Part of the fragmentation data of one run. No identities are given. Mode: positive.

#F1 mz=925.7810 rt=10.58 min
{"mz_array": [925.7806, 923.7457, 922.7484, 855.7358, 856.7433, 921.7340, 857.7518, 321.2350, 643.5294, 641.4989, 921.5947, 638.4736, 319.2177, 799.6881, 599.5065, 226.9490, 317.2002, 637.4750], "intensity_array": [1.000, 0.382, 0.291, 0.274, 0.180, 0.180, 0.131, 0.095, 0.084, 0.073, 0.073, 0.073, 0.072, 0.067, 0.064, 0.062, 0.061, 0.056]}

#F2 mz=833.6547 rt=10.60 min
{"mz_array": [833.6484, 226.9520, 158.9690, 146.9885, 778.5918, 709.5283, 431.3007, 652.5527, 654.6427, 831.7416, 203.1737, 625.4870, 270.9724, 277.1020], "intensity_array": [1.000, 0.247, 0.101, 0.100, 0.094, 0.083, 0.074, 0.065, 0.060, 0.058, 0.057, 0.057, 0.056, 0.054]}

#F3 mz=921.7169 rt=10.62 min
{"mz_array": [855.7263, 317.2063, 856.7476, 226.9480, 577.5060, 639.5011, 321.2177, 599.4893, 782.5508, 319.2285, 857.7380, 637.4736, 318.2141, 851.7004, 856.5397, 716.6964, 146.9732, 447.8854], "intensity_array": [1.000, 0.646, 0.463, 0.334, 0.237, 0.226, 0.203, 0.198, 0.155, 0.147, 0.131, 0.126, 0.124, 0.124, 0.120, 0.113, 0.111, 0.111]}

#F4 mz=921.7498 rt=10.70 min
{"mz_array": [855.7301, 856.7558, 317.1909, 226.9482, 852.7021, 856.6125, 641.5280, 857.7413, 321.2473, 599.5067, 639.4833, 851.7126, 573.4897, 551.5056, 643.5262, 577.5122, 265.2411, 640.4417], "intensity_array": [1.000, 0.280, 0.161, 0.123, 0.120, 0.115, 0.112, 0.110, 0.105, 0.103, 0.092, 0.090, 0.090, 0.081, 0.076, 0.069, 0.067, 0.067]}

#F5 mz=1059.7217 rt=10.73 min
{"mz_array": [226.9519, 158.9625, 1059.7085, 925.7809, 216.9212, 1057.7633, 395.1446, 856.7377, 1056.7850, 925.7430, 377.1285, 158.9303, 321.2457, 270.9793, 825.6771, 855.7309, 180.1059, 926.7968], "intensity_array": [1.000, 0.332, 0.192, 0.145, 0.094, 0.093, 0.091, 0.072, 0.065, 0.063, 0.062, 0.060, 0.051, 0.045, 0.043, 0.041, 0.040, 0.040]}

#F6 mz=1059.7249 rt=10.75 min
{"mz_array": [226.9495, 158.9649, 1059.7278, 925.7913, 227.9527, 216.9240, 926.8083, 1057.7938, 926.7502, 377.0829, 243.9365, 1056.7764, 362.9333, 856.7379, 395.1338, 825.7050, 284.9217, 855.7393], "intensity_array": [1.000, 0.797, 0.253, 0.140, 0.132, 0.092, 0.088, 0.082, 0.065, 0.062, 0.062, 0.060, 0.059, 0.053, 0.051, 0.049, 0.046, 0.046]}

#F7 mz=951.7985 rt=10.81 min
{"mz_array": [951.7917, 226.9570, 474.9356, 379.2837, 825.6528, 799.6839, 351.2441, 699.5494, 577.5352, 949.7780, 270.9801, 336.9207, 673.5533, 362.9338, 699.4778, 270.9425, 545.1934, 110.9602], "intensity_array": [1.000, 0.370, 0.366, 0.346, 0.301, 0.261, 0.255, 0.255, 0.227, 0.214, 0.207, 0.205, 0.198, 0.163, 0.161, 0.157, 0.157, 0.155]}

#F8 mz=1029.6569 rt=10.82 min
{"mz_array": [226.9518, 158.9609, 825.7014, 826.6900, 1027.8246, 827.7205, 569.4291, 1027.7062, 158.9276, 107.9638, 891.7326], "intensity_array": [1.000, 0.563, 0.109, 0.072, 0.062, 0.053, 0.051, 0.048, 0.046, 0.045, 0.043]}

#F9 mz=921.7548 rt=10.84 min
{"mz_array": [855.7487, 856.7491, 921.7449, 317.2032, 851.7054, 852.7006, 643.5135, 577.5190, 599.5042, 321.2294, 226.9536, 641.5131, 853.7112, 855.6284, 600.5156, 856.6456, 573.4788, 605.5483], "intensity_array": [1.000, 0.701, 0.563, 0.287, 0.271, 0.254, 0.173, 0.171, 0.158, 0.155, 0.147, 0.146, 0.146, 0.130, 0.117, 0.108, 0.095, 0.094]}

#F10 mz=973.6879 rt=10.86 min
{"mz_array": [973.6812, 226.9497, 971.7523, 351.0941, 333.0991, 970.7376, 913.6710, 362.9237, 970.7978, 914.6790, 362.9002, 430.9177, 695.4843, 913.7277, 969.6761, 305.1006, 311.3142, 228.9615], "intensity_array": [1.000, 0.253, 0.166, 0.159, 0.131, 0.118, 0.113, 0.112, 0.088, 0.084, 0.078, 0.077, 0.066, 0.063, 0.055, 0.051, 0.050, 0.049]}

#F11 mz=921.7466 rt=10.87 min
{"mz_array": [855.7396, 856.7446, 921.7542, 851.6991, 852.7098, 641.5092, 857.7573, 317.2076, 577.5196, 551.5046, 853.6917, 639.5007, 226.9501, 855.5799, 601.5034, 851.5920, 321.2433, 640.4864], "intensity_array": [1.000, 0.471, 0.430, 0.287, 0.197, 0.178, 0.151, 0.150, 0.122, 0.100, 0.085, 0.082, 0.079, 0.073, 0.060, 0.060, 0.059, 0.057]}

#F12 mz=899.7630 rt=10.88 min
{"mz_array": [899.7690, 897.7607, 321.2383, 226.9476, 616.5074, 615.4928, 897.5942, 896.7111, 827.7089, 270.9738, 897.5661, 319.2310, 896.8118, 643.5315, 579.5543, 830.7684, 642.4564, 545.4493], "intensity_array": [1.000, 0.424, 0.245, 0.164, 0.155, 0.117, 0.103, 0.092, 0.086, 0.078, 0.078, 0.077, 0.070, 0.068, 0.064, 0.055, 0.050, 0.049]}

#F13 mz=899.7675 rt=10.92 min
{"mz_array": [899.7651, 897.7354, 321.2226, 643.4926, 615.4910, 897.6105, 295.2302, 828.6891, 320.2231, 644.5068, 616.4799, 362.9319, 827.7101, 277.1823, 313.2658, 603.5233, 641.5174, 613.5240], "intensity_array": [1.000, 0.405, 0.271, 0.109, 0.108, 0.082, 0.081, 0.078, 0.068, 0.068, 0.064, 0.062, 0.061, 0.057, 0.057, 0.053, 0.052, 0.049]}

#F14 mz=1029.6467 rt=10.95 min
{"mz_array": [226.9524, 158.9644, 1027.7659, 1027.8385, 420.8790, 959.7824, 969.6594, 457.2161], "intensity_array": [1.000, 0.664, 0.105, 0.077, 0.076, 0.059, 0.055, 0.050]}

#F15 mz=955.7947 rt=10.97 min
{"mz_array": [955.7960, 952.8080, 351.2421, 379.2775, 953.7996, 951.7802, 671.5231, 952.6378, 699.5603, 673.5025, 669.5027, 463.3274, 379.2103, 121.1057, 352.2698, 672.4870, 338.1920, 587.2186], "intensity_array": [1.000, 0.206, 0.203, 0.189, 0.154, 0.106, 0.071, 0.048, 0.045, 0.042, 0.042, 0.040, 0.040, 0.039, 0.038, 0.038, 0.038, 0.037]}

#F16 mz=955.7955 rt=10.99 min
{"mz_array": [955.7994, 379.2822, 952.8130, 351.2414, 953.7710, 673.5432, 321.2413, 951.7960, 699.5656, 631.5556, 671.5526, 226.9570, 951.6348, 297.0695, 137.1365, 457.3214, 671.5056, 825.6987], "intensity_array": [1.000, 0.177, 0.176, 0.161, 0.117, 0.112, 0.104, 0.093, 0.091, 0.055, 0.052, 0.043, 0.039, 0.038, 0.037, 0.037, 0.037, 0.036]}

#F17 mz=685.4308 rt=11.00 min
{"mz_array": [685.4323, 682.3651], "intensity_array": [1.000, 0.052]}

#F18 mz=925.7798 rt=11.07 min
{"mz_array": [925.7846, 855.7386, 856.7389, 923.7686, 321.2354, 641.5177, 643.5222, 857.7515, 642.5273, 855.6341, 599.5031, 322.2480, 599.4647, 577.5137, 922.7578, 578.5312, 857.6164, 349.2683], "intensity_array": [1.000, 0.298, 0.236, 0.180, 0.119, 0.104, 0.084, 0.082, 0.058, 0.047, 0.043, 0.042, 0.042, 0.033, 0.033, 0.032, 0.031, 0.030]}

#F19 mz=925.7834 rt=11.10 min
{"mz_array": [925.7895, 855.7402, 923.7606, 856.7513, 641.5157, 321.2368, 643.5264, 857.7509, 319.2271, 573.4964, 856.6498, 599.4948, 642.5149, 627.5368, 921.7689, 578.5237, 922.7192, 857.6948], "intensity_array": [1.000, 0.297, 0.267, 0.202, 0.135, 0.124, 0.090, 0.073, 0.070, 0.063, 0.062, 0.060, 0.056, 0.052, 0.050, 0.047, 0.042, 0.040]}

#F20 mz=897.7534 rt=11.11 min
{"mz_array": [897.7571, 826.6979, 321.2381, 615.5007, 641.5175, 825.7020, 319.2186, 827.6852, 895.7394, 643.5178, 569.4536, 601.5157, 263.2332, 642.5119, 322.2527, 615.4557, 109.1004, 322.2028], "intensity_array": [1.000, 0.333, 0.205, 0.201, 0.151, 0.142, 0.139, 0.103, 0.101, 0.086, 0.086, 0.085, 0.080, 0.077, 0.075, 0.071, 0.070, 0.063]}

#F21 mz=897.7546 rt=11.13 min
{"mz_array": [897.7495, 321.2316, 826.7057, 319.2235, 641.5101, 615.4862, 825.7193, 825.6821, 826.6353, 827.6968, 613.4642, 643.5223, 642.5225, 616.4954, 895.7961, 895.7311, 895.6530, 828.7006], "intensity_array": [1.000, 0.321, 0.281, 0.168, 0.156, 0.145, 0.126, 0.123, 0.106, 0.084, 0.075, 0.068, 0.066, 0.066, 0.054, 0.053, 0.052, 0.047]}

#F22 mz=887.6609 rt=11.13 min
{"mz_array": [887.6532, 775.5242, 226.9409, 663.4112, 816.5103, 776.5009, 372.2231, 832.6032, 424.2184], "intensity_array": [1.000, 0.074, 0.062, 0.043, 0.041, 0.039, 0.035, 0.034, 0.033]}

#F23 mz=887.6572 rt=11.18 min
{"mz_array": [887.6605, 776.5384, 884.7437, 775.5353, 775.4962, 663.4062, 826.6826, 226.9499, 777.5507, 775.4341, 158.9675, 163.1503, 335.1749, 825.6980, 482.2648, 553.2268], "intensity_array": [1.000, 0.063, 0.057, 0.055, 0.051, 0.050, 0.043, 0.038, 0.038, 0.033, 0.031, 0.030, 0.029, 0.028, 0.027, 0.027]}

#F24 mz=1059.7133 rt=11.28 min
{"mz_array": [226.9527, 158.9635, 1057.8113, 855.7410, 856.7513, 227.9580, 925.7479, 925.8015, 926.7790, 923.7191, 643.5324, 851.7234, 852.7075, 855.6955, 924.7228, 1057.7527], "intensity_array": [1.000, 0.686, 0.215, 0.060, 0.060, 0.058, 0.056, 0.055, 0.054, 0.046, 0.046, 0.045, 0.042, 0.037, 0.036, 0.034]}

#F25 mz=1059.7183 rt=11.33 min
{"mz_array": [226.9510, 158.9644, 1057.7913, 923.7515, 925.7498, 855.7690, 925.6383, 857.7595, 784.5884, 856.7357, 925.8151, 927.7962, 926.7450, 227.9565, 855.6983, 926.8241, 851.7717, 310.2083], "intensity_array": [1.000, 0.578, 0.124, 0.117, 0.090, 0.064, 0.063, 0.052, 0.051, 0.050, 0.049, 0.048, 0.046, 0.044, 0.042, 0.039, 0.039, 0.037]}

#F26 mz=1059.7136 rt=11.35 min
{"mz_array": [226.9505, 158.9646, 925.7752, 159.9596, 1057.8104, 856.7208, 852.7390, 926.7786, 227.9603, 923.7489, 925.6628, 228.9528, 852.6209, 109.0911, 627.5454], "intensity_array": [1.000, 0.759, 0.101, 0.083, 0.061, 0.059, 0.054, 0.052, 0.045, 0.043, 0.042, 0.042, 0.037, 0.035, 0.034]}

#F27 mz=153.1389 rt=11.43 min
{"mz_array": [153.1362, 125.1048, 111.0918, 98.0868, 97.0823, 96.0737, 111.0721, 123.0960], "intensity_array": [1.000, 0.120, 0.110, 0.077, 0.064, 0.055, 0.049, 0.042]}

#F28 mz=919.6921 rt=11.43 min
{"mz_array": [851.7083, 855.7368, 852.7178, 319.2209, 851.5980, 853.7276, 851.4949, 599.4963, 321.1807, 642.5229, 573.4949, 598.4924, 641.5061, 577.5092, 856.7589, 321.2463, 856.6797, 605.5432], "intensity_array": [1.000, 0.601, 0.359, 0.300, 0.208, 0.155, 0.128, 0.121, 0.112, 0.112, 0.109, 0.107, 0.107, 0.104, 0.103, 0.092, 0.089, 0.086]}

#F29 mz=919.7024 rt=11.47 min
{"mz_array": [851.7028, 852.7181, 855.7468, 856.7437, 321.2289, 146.9831, 641.5176, 641.4777, 319.2189, 853.7101, 856.6562, 601.5167, 239.2181, 852.6091, 551.4936, 642.5173, 577.5179, 549.5165], "intensity_array": [1.000, 0.775, 0.686, 0.302, 0.239, 0.214, 0.198, 0.186, 0.179, 0.176, 0.171, 0.168, 0.156, 0.149, 0.129, 0.113, 0.108, 0.104]}

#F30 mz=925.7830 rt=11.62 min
{"mz_array": [925.7778, 923.7669, 641.5021, 855.7374, 321.2392, 856.7372, 319.2248, 642.5078, 643.5225, 857.7317, 605.5524, 641.4208, 600.5084, 625.5260, 639.4943, 601.5240, 923.5728, 339.2941], "intensity_array": [1.000, 0.627, 0.181, 0.178, 0.171, 0.164, 0.151, 0.071, 0.063, 0.063, 0.053, 0.036, 0.035, 0.035, 0.031, 0.031, 0.030, 0.030]}

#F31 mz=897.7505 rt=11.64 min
{"mz_array": [897.7532, 321.2343, 319.2241, 641.5092, 826.6936, 322.2409, 615.4716, 579.5312, 616.4988, 895.7115, 577.4968, 642.5151, 320.2223, 358.2856, 825.6589, 613.4591, 147.0241, 643.5451], "intensity_array": [1.000, 0.218, 0.154, 0.147, 0.102, 0.081, 0.081, 0.066, 0.064, 0.061, 0.058, 0.054, 0.050, 0.046, 0.042, 0.042, 0.040, 0.040]}

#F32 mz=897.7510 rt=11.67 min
{"mz_array": [897.7452, 321.2334, 319.2234, 641.5109, 643.5230, 615.5051, 826.6973, 107.0864, 895.7684, 827.6964, 226.9532, 322.2139, 826.6503, 265.2628, 642.5302, 580.5455, 894.7447, 320.2287], "intensity_array": [1.000, 0.309, 0.153, 0.121, 0.111, 0.092, 0.090, 0.087, 0.079, 0.079, 0.070, 0.069, 0.068, 0.067, 0.067, 0.065, 0.064, 0.063]}

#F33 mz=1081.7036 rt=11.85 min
{"mz_array": [226.9505, 158.9645, 227.9483, 877.7187, 810.5919, 158.9196], "intensity_array": [1.000, 0.518, 0.140, 0.121, 0.097, 0.088]}

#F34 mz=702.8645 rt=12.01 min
{"mz_array": [226.9487, 158.9627, 158.9303, 700.6636, 362.9211, 294.9400, 700.6154], "intensity_array": [1.000, 0.201, 0.119, 0.087, 0.053, 0.047, 0.034]}

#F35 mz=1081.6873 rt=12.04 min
{"mz_array": [226.9479, 158.9672, 877.7338, 362.9188, 270.9643, 810.5787, 625.5128, 877.6793, 158.9371, 227.9571, 200.9464, 1078.9493, 602.9675, 751.4560, 840.5733, 808.5479], "intensity_array": [1.000, 0.416, 0.138, 0.105, 0.088, 0.078, 0.073, 0.065, 0.061, 0.058, 0.055, 0.054, 0.051, 0.050, 0.048, 0.048]}

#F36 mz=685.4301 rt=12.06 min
{"mz_array": [685.4315, 319.2224, 226.9589, 481.2852, 226.9367], "intensity_array": [1.000, 0.091, 0.085, 0.061, 0.055]}

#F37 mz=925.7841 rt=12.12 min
{"mz_array": [925.7803, 923.7667, 319.2291, 641.5173, 362.9272, 923.6578, 856.7570, 226.9498, 642.5161, 321.2318, 639.5010, 855.7435, 640.4899, 320.2296, 643.5294, 294.9289, 430.9148, 857.7056], "intensity_array": [1.000, 0.747, 0.167, 0.110, 0.106, 0.102, 0.100, 0.095, 0.093, 0.089, 0.082, 0.071, 0.064, 0.056, 0.054, 0.053, 0.044, 0.042]}

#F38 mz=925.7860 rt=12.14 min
{"mz_array": [925.7858, 923.7659, 226.9489, 319.2264, 923.6824, 641.5021, 855.7475, 639.5039, 856.7288, 200.9537, 379.9154, 447.9017, 855.7038, 430.9012, 362.9317, 643.5285, 641.4106, 294.9316], "intensity_array": [1.000, 0.738, 0.368, 0.321, 0.237, 0.181, 0.110, 0.104, 0.098, 0.085, 0.085, 0.083, 0.079, 0.071, 0.068, 0.066, 0.062, 0.057]}

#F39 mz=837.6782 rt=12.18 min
{"mz_array": [226.9514, 654.6129, 778.6147, 146.9782, 837.6832, 362.9253, 652.5991, 184.0731, 779.6099, 653.5681, 776.5574, 835.6674, 655.5986, 776.6021, 430.9140, 653.6027, 498.8985, 158.9623], "intensity_array": [1.000, 0.532, 0.456, 0.440, 0.285, 0.238, 0.236, 0.209, 0.183, 0.162, 0.149, 0.149, 0.142, 0.133, 0.126, 0.123, 0.100, 0.096]}

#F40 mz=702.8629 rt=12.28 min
{"mz_array": [226.9506, 158.9652, 362.9240, 294.9380, 430.9151, 227.9560], "intensity_array": [1.000, 0.233, 0.115, 0.047, 0.035, 0.022]}

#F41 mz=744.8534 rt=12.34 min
{"mz_array": [184.0762, 200.9528, 336.9255, 226.9511, 404.9166, 158.9609, 378.9228, 184.0273, 146.9787, 200.9072, 472.8929, 337.9294, 362.9197, 268.9359, 390.8721, 683.5023, 430.8956, 742.5814], "intensity_array": [1.000, 0.555, 0.427, 0.168, 0.158, 0.137, 0.121, 0.117, 0.094, 0.088, 0.082, 0.079, 0.078, 0.070, 0.068, 0.068, 0.055, 0.055]}

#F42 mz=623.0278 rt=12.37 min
{"mz_array": [540.0074, 623.0336, 558.0187, 477.9854, 475.9942, 393.9717, 455.9938, 413.9704, 415.9712, 331.9603, 541.0143, 457.9875, 351.9630, 269.9398, 226.9434, 289.9427, 373.9646, 353.9483], "intensity_array": [1.000, 0.766, 0.336, 0.304, 0.240, 0.193, 0.179, 0.158, 0.109, 0.105, 0.101, 0.068, 0.068, 0.067, 0.054, 0.054, 0.054, 0.051]}

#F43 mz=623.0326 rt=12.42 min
{"mz_array": [540.0047, 623.0336, 558.0070, 477.9863, 475.9869, 393.9617, 541.0108, 415.9737, 455.9745, 413.9733, 331.9542, 351.9560, 457.9842, 289.9442, 290.9239, 269.9341, 477.9232, 291.9417], "intensity_array": [1.000, 0.968, 0.333, 0.311, 0.228, 0.196, 0.173, 0.171, 0.168, 0.136, 0.127, 0.086, 0.082, 0.077, 0.071, 0.061, 0.059, 0.057]}

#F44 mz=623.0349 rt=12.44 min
{"mz_array": [623.0323, 540.0024, 477.9878, 558.0174, 393.9737, 475.9926, 455.9867, 413.9680, 415.9740, 541.0104, 289.9484, 457.9879, 274.9320, 331.9546, 290.9309, 204.9761, 247.9309, 351.9597], "intensity_array": [1.000, 0.903, 0.383, 0.361, 0.300, 0.232, 0.214, 0.152, 0.132, 0.101, 0.100, 0.085, 0.073, 0.072, 0.064, 0.061, 0.052, 0.047]}

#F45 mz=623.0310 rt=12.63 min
{"mz_array": [540.0054, 623.0341, 477.9904, 558.0184, 393.9713, 455.9871, 475.9948, 413.9789, 415.9707, 541.0043, 331.9517, 351.9599, 478.9835, 289.9408, 457.9832, 245.9395, 125.9948, 290.9249], "intensity_array": [1.000, 0.816, 0.420, 0.294, 0.254, 0.244, 0.202, 0.163, 0.128, 0.103, 0.095, 0.075, 0.066, 0.064, 0.058, 0.052, 0.052, 0.051]}

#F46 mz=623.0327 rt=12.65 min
{"mz_array": [540.0058, 623.0299, 477.9899, 558.0173, 475.9927, 393.9696, 455.9852, 413.9746, 331.9517, 541.0074, 415.9677, 351.9606, 289.9449, 457.9794, 353.9576, 478.9839, 329.9564, 287.9478], "intensity_array": [1.000, 0.943, 0.439, 0.386, 0.326, 0.305, 0.263, 0.233, 0.171, 0.164, 0.161, 0.152, 0.105, 0.069, 0.069, 0.068, 0.062, 0.062]}

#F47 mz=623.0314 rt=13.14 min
{"mz_array": [540.0051, 623.0301, 477.9882, 558.0182, 475.9939, 393.9689, 455.9843, 413.9777, 415.9698, 331.9507, 541.0081, 351.9616, 289.9385, 333.9496, 353.9486, 395.9622, 416.9572, 457.9756], "intensity_array": [1.000, 0.927, 0.437, 0.351, 0.278, 0.265, 0.238, 0.169, 0.148, 0.142, 0.115, 0.085, 0.067, 0.059, 0.055, 0.054, 0.051, 0.051]}

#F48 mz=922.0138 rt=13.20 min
{"mz_array": [922.0140, 301.1427, 790.0135, 790.9811], "intensity_array": [1.000, 0.053, 0.052, 0.043]}

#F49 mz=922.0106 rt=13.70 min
{"mz_array": [922.0113, 305.1943, 622.0063], "intensity_array": [1.000, 0.048, 0.035]}

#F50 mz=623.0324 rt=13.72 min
{"mz_array": [540.0054, 623.0300, 477.9890, 558.0168, 393.9705, 455.9875, 475.9943, 413.9778, 331.9529, 415.9739, 541.0098, 289.9417, 351.9585, 269.9394, 457.9865, 290.9258, 353.9600, 333.9492], "intensity_array": [1.000, 0.851, 0.398, 0.359, 0.234, 0.215, 0.206, 0.164, 0.135, 0.128, 0.105, 0.104, 0.084, 0.065, 0.063, 0.052, 0.051, 0.046]}

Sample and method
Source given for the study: animalia
MS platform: maXis
Preparation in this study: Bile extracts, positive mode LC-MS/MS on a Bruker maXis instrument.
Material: bile
Method: positive mode LC-MS/MS, maXis
Data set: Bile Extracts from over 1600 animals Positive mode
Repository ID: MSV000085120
